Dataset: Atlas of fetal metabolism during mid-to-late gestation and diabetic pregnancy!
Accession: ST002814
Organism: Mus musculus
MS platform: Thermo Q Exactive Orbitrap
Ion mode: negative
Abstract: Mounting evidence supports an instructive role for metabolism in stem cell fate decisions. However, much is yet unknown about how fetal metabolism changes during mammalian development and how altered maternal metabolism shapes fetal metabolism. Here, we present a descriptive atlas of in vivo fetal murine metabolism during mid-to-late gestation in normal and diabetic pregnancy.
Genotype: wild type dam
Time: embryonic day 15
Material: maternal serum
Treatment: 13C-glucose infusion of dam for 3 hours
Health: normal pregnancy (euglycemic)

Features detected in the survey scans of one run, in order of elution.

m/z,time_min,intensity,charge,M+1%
215.0076,10.73,4.1e4,-,-
330.9513,10.73,3.4e4,-,-
402.1055,10.73,3.1e4,-,-
503.0032,10.73,3.0e4,-,-
128.0099,10.73,3.0e4,-,-
154.9969,10.73,3.0e4,-,-
110.9952,10.73,3.0e4,-,-
450.9462,10.73,2.6e4,-,-
381.2015,10.73,2.3e4,-,-
110.9757,10.73,2.2e4,-,-
697.1151,10.73,2.2e4,-,-
314.8943,10.73,2.1e4,-,-
723.0131,10.73,1.7e4,-,-
113.0592,10.73,1.5e4,-,-
182.9375,10.79,1.6e5,-,-
190.9821,10.79,1.3e5,-,-
191.9841,10.79,3.4e4,-,-
169.0106,10.79,2.6e4,-,-
312.9411,10.79,2.6e4,-,-
625.0444,10.79,2.2e4,-,-
338.9869,10.79,2.0e4,-,-
719.0976,10.79,1.8e4,-,-
213.0003,10.84,2.6e5,-,-
136.0228,10.84,3.8e4,-,-
143.0697,10.84,3.4e4,-,-
332.9496,10.84,3.0e4,-,-
266.9575,10.84,1.8e4,-,-
185.1534,10.84,1.5e4,-,-
191.0907,10.89,1.7e5,-,-
131.0810,10.89,1.6e5,1,8
214.0036,10.89,7.3e4,-,-
128.0337,10.89,6.8e4,-,-
184.9662,10.89,5.3e4,-,-
182.9736,10.89,4.9e4,-,-
184.8931,10.89,4.2e4,-,-
228.9741,10.89,3.7e4,-,-
102.0625,10.89,3.1e4,-,-
507.1556,10.89,3.1e4,-,-
94.9544,10.89,2.1e4,-,-
246.9905,10.89,2.0e4,-,-
132.9656,10.89,1.5e4,-,-
310.9773,10.94,1.0e5,1,25
332.9590,10.94,3.0e4,-,-
158.9328,10.94,2.3e4,-,-
251.0403,10.94,1.8e4,-,-
529.0483,10.94,1.5e4,-,-
235.9859,11.00,1.7e4,-,-
143.0109,11.00,1.4e4,-,-
182.9894,11.05,1.6e5,-,-
216.0104,11.05,1.8e4,-,-
140.0701,11.05,1.7e4,-,-
182.9549,11.11,9.8e4,-,-
527.0720,11.11,5.0e4,1,36
184.9512,11.11,3.4e4,-,-
105.0541,11.11,2.8e4,-,-
187.1190,11.11,2.2e4,-,-
505.0905,11.16,1.7e5,1,39
182.9349,11.16,1.6e5,-,-
191.0498,11.16,8.5e4,-,-
291.2180,11.16,7.8e4,-,-
399.0220,11.16,2.3e4,-,-
317.0449,11.16,1.8e4,-,-
105.0177,11.16,1.3e4,-,-
169.0855,11.16,1.2e4,-,-
291.0252,11.22,1.5e5,-,-
159.1123,11.22,9.5e4,-,-
291.0689,11.22,8.4e4,-,-
171.0650,11.22,2.5e4,-,-
142.0493,11.22,2.3e4,-,-
279.0719,11.22,1.7e4,-,-
354.0112,11.22,1.4e4,-,-
226.1073,11.22,1.4e4,-,-
199.1049,11.22,1.3e4,-,-
279.2321,11.22,1.2e4,-,-
145.0174,11.22,1.2e4,-,-
605.1537,11.27,4.2e5,1,21
583.1716,11.27,3.5e5,1,22
703.1298,11.27,1.1e5,1,25
607.1297,11.27,8.4e4,1,21
431.0147,11.27,6.7e4,-,-
897.2434,11.27,5.9e4,1,32
290.9465,11.27,5.6e4,-,-
449.0250,11.27,4.7e4,-,-
919.2254,11.27,3.5e4,-,-
247.0924,11.27,3.1e4,-,-
246.9606,11.27,2.4e4,-,-
203.0658,11.27,2.2e4,-,-
643.1089,11.27,2.1e4,-,-
369.0590,11.27,2.0e4,-,-
292.1389,11.27,2.0e4,-,-
816.2399,11.27,1.8e4,-,-
819.1624,11.27,1.7e4,-,-
797.1796,11.27,1.7e4,-,-
705.1062,11.27,1.6e4,-,-
386.0322,11.27,1.4e4,-,-
727.0846,11.27,1.4e4,-,-
290.9513,11.33,1.4e5,-,-
627.1357,11.33,9.9e4,1,21
329.0381,11.33,9.5e4,-,-
291.2098,11.33,8.4e4,-,-
